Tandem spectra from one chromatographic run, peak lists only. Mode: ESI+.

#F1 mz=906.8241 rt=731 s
Tall [> 20 %]: m/z 226.9516,294.9401,362.9260,566.8932,634.8777,702.8610,703.8659
Medium [5–20 %]: m/z 146.1195,158.9607,227.9574,237.1168,242.9416,295.2151,305.1704,360.1899,369.2197,370.2242,391.2834,416.1996,420.8863,430.9108,433.2337,477.3370,477.3713,494.3975,498.9004,566.4040,604.4772,696.8547,767.9835,771.8383,815.4971,838.8334,839.5032,842.5802,903.5747

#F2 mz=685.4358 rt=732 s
Tall [> 20 %]: m/z 685.4376

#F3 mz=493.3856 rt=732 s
Tall [> 20 %]: m/z 493.3858
Medium [5–20 %]: m/z 242.2499,381.2610
Short [≤ 5 %]: m/z 193.9102,218.9186,240.2348,242.2844,256.2673,269.1391,270.3154,376.2805,382.2754,408.4764,420.3394,463.7887,471.7928,479.2301,490.3013,490.3831,490.7975,490.8283,491.3179,491.5099

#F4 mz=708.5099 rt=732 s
Tall [> 20 %]: m/z 226.9531,439.2035,495.2643,496.2684,551.3260,552.3335,663.4508,664.4557,706.5143,708.5085
Medium [5–20 %]: m/z 106.9502,158.9633,173.0149,243.9385,307.1137,346.1611,364.1830,383.1455,434.9379,440.2025,466.5403,476.3284,483.8817,497.2699,498.2946,593.4058,607.3883,608.3926,609.4017,664.6913,665.4623,667.2955,688.4759,705.4913,706.5670,706.6089

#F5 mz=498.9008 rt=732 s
Tall [> 20 %]: m/z 226.9525,362.9300,495.5661
Medium [5–20 %]: m/z 158.9642,184.8962,227.0538,227.9555,238.0464,294.9372,349.1113,430.9017,495.9611,496.3102,496.3778,496.4088,496.5696,496.8329,497.3245

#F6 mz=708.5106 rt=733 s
Tall [> 20 %]: m/z 495.2656,551.3290,663.4528,664.4564,708.5114
Medium [5–20 %]: m/z 362.9277,439.2039,440.2018,496.2697,552.3341,607.3883,608.3934,609.3877,665.4561,705.4859,706.4968
Short [≤ 5 %]: m/z 371.1562,687.4775,704.4313

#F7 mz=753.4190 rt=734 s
Tall [> 20 %]: m/z 685.4344,686.4358,709.3786,710.3842,711.3813,712.3809
Medium [5–20 %]: m/z 94.0654,226.9505,687.4375,693.3540,695.3544,713.3859,749.5261,753.4241

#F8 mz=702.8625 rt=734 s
Tall [> 20 %]: m/z 158.9638,226.9517,362.9275,430.9144,498.8974,551.3339,663.4633
Medium [5–20 %]: m/z 87.9757,88.9529,129.9878,159.9634,160.8634,228.0233,235.1348,294.9395,337.2354,345.1597,363.9335,419.2665,438.2936,439.2115,465.0407,495.2591,566.8862,568.8951,569.9190,589.3733,593.3761,594.3832,607.4114,670.8935,685.4370,686.4160,687.5961,698.6102,699.5607

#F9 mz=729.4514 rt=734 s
Tall [> 20 %]: m/z 685.4358,686.4390
Medium [5–20 %]: m/z 687.4410

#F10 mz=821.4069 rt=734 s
Tall [> 20 %]: m/z 685.4332,686.4411
Medium [5–20 %]: m/z 144.0767,155.1345,156.1426,158.1611,161.1036,162.1306,163.1189,164.1414,226.9550,373.0940,430.9051,478.3064,488.8367,614.4561,626.8372,687.4331,726.4588,770.9312
Short [≤ 5 %]: m/z 158.1161,162.1140,216.9289,229.9569,311.2641,365.1747,486.3385,549.9554,552.4320,677.2028,685.3016,751.5142,753.5787,756.5916,757.5633,817.6407

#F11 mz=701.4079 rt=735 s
Tall [> 20 %]: m/z 158.9627,226.9516,362.9257,430.9147,701.4089
Medium [5–20 %]: m/z 227.9501,252.8813,289.0949,294.9407,345.1600,401.2235,422.2059,431.9144,432.9101,434.8130,478.2760,497.4377,498.9018,517.1795,549.3815,554.3704,563.4281,566.8873,566.9675,593.3814,594.3658,629.5560,632.5953,635.8792,685.4334,687.4604,698.6129,699.7468
Short [≤ 5 %]: m/z 699.4597

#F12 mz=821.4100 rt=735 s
Tall [> 20 %]: m/z 685.4331,686.4377
Medium [5–20 %]: m/z 161.1119,163.1259,164.1405,176.9455,226.9497,294.9393,302.1459,334.1904,362.9142,364.1733,389.2033,399.7498,438.2270,440.2250,477.3217,684.9579,685.3226,685.6091,687.4449,703.4321
Short [≤ 5 %]: m/z 162.1329,184.0067,317.2161,361.2261,413.2890,433.1296,496.3374,655.1348,661.4721,663.3983,685.7029,686.3598,687.2674,726.4648

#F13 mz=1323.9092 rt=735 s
Tall [> 20 %]: m/z 661.4647,662.4668
Medium [5–20 %]: m/z 657.4970,658.5038,663.4670,664.4744
Short [≤ 5 %]: m/z 665.4709,686.4297

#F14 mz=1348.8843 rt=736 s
Tall [> 20 %]: m/z 685.4349,686.4359
Medium [5–20 %]: m/z 226.9509,687.4401,1348.8877
Short [≤ 5 %]: m/z 685.5115

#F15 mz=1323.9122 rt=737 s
Tall [> 20 %]: m/z 661.4644,662.4681
Medium [5–20 %]: m/z 226.9564,362.9248,371.8490,430.9199,656.4786,658.4982,659.5045,661.3126,661.9064,663.4700,664.4819,686.4527,829.7438,866.1740,921.5855,989.5793,990.7755,1153.2692,1213.7382
Short [≤ 5 %]: m/z 158.9601,498.8888,634.8815,665.4495,702.8559,726.5169,734.8236,754.4078,770.8584,771.6378,787.8327,923.9919,1161.5775,1250.6611

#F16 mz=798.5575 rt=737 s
Tall [> 20 %]: m/z 136.1122,137.1073,430.9104,685.4406
Medium [5–20 %]: m/z 117.0021,124.1436,130.1591,131.0928,133.0760,136.0428,138.1030,139.1273,226.9510,243.9441,253.8821,294.9069,320.8560,352.8168,362.9234,363.9657,367.1051,467.3220,492.0052,493.4101,498.8990,566.8965,604.7060,660.7773,661.4644,661.8757,663.4615,679.8772,686.4090,686.4540,795.5413,795.7125

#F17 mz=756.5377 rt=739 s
Tall [> 20 %]: m/z 756.5386
Medium [5–20 %]: m/z 320.1498,584.3909,685.4324,686.4396,696.5181
Short [≤ 5 %]: m/z 161.0626,174.0659,226.9526,228.1366,229.1235,246.1491,256.1337,257.1347,274.1432,275.1465,284.1283,292.1547,302.1379,317.1739,321.1518,362.9218,430.9109,472.2666,473.2551,532.2913,585.3943,644.4119,645.4122,646.4105,647.4285,687.4413,697.5202,711.3735,712.3809,753.4202

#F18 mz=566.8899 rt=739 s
Tall [> 20 %]: m/z 158.9624,226.9523,294.9387,362.9260,430.9125
Medium [5–20 %]: m/z 198.2182,202.2116,227.0023,227.9561,268.3145,282.3106,283.3098,284.2923,293.1901,295.9365,296.9425,362.7592,363.9298,378.4099,397.4286,431.9180,495.5699,498.9093,500.9411,501.3778,510.5538,520.5745,533.8179,545.3389,563.3328,563.4172,563.4935,564.3429,564.4361

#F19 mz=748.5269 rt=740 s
Tall [> 20 %]: m/z 251.0926,576.3867,685.4339,687.4778,688.5100,694.3694,709.3784,710.3821,711.3772,745.5433,746.8387,748.5270
Medium [5–20 %]: m/z 158.9642,211.0617,226.9494,233.0836,252.0903,262.1397,320.1523,320.3464,338.1578,381.2275,424.2608,463.2220,515.3653,575.3625,577.3934,592.8809,628.4520,635.3701,677.5127,689.5154,712.3788,744.5399,745.2136,746.5385

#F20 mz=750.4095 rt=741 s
Tall [> 20 %]: m/z 158.9651,228.0863,251.0947,685.4330,686.4387,688.5090,709.3777,710.3914,711.3797,712.3759,747.4962,747.8430,748.5214
Medium [5–20 %]: m/z 159.0859,190.0983,211.0834,223.0923,226.9496,228.2034,233.0785,252.0983,256.1367,269.1031,271.1076,294.2148,302.1351,464.2781,532.3905,562.4017,575.3555,576.3730,577.3881,684.6548,687.4910,689.5131,746.8369

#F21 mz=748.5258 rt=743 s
Tall [> 20 %]: m/z 205.0844,226.9529,251.0913,688.5087,709.3799,710.3777,711.3832,712.3793,746.8451,748.5237
Medium [5–20 %]: m/z 135.1183,182.0819,192.0767,246.1049,269.1041,294.2168,362.9239,430.9067,452.3337,472.9153,476.3409,506.3643,548.0806,548.3928,554.3879,572.4006,576.3843,628.6373,685.4343,687.4691,691.1234,695.3447,744.5424,745.5426,745.6092,745.8310

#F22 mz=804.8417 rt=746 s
Tall [> 20 %]: m/z 146.1180,226.9514,362.9288,430.9174,634.8846
Medium [5–20 %]: m/z 83.0963,146.0641,147.1244,158.9610,246.0848,294.9452,299.3054,324.3312,364.9237,431.9064,432.9267,434.9541,471.9854,498.9019,499.9047,545.8372,547.9410,550.5905,558.8577,566.8929,566.9533,577.4177,635.8721,702.8597,724.5880,734.8139,736.8493,783.5214,801.9015,802.5441,802.5890

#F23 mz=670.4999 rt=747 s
Tall [> 20 %]: m/z 226.9514,558.3684,670.5044
Medium [5–20 %]: m/z 96.9392,129.9923,158.9629,177.0883,227.9541,245.0647,294.9381,314.2064,334.1247,337.2279,340.3624,362.9242,364.9302,391.0231,428.2390,430.9157,431.9259,446.2456,449.2826,479.5169,498.9344,532.5498,558.2852,559.3794,560.3790,566.8983,624.8551,634.8696,643.5151,655.5776,664.5157,667.5326,668.6522

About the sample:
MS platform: maXis
Run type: blank
Method: LC-ESI-qToF MS/MS, maXis
Title: Cyanobacteria
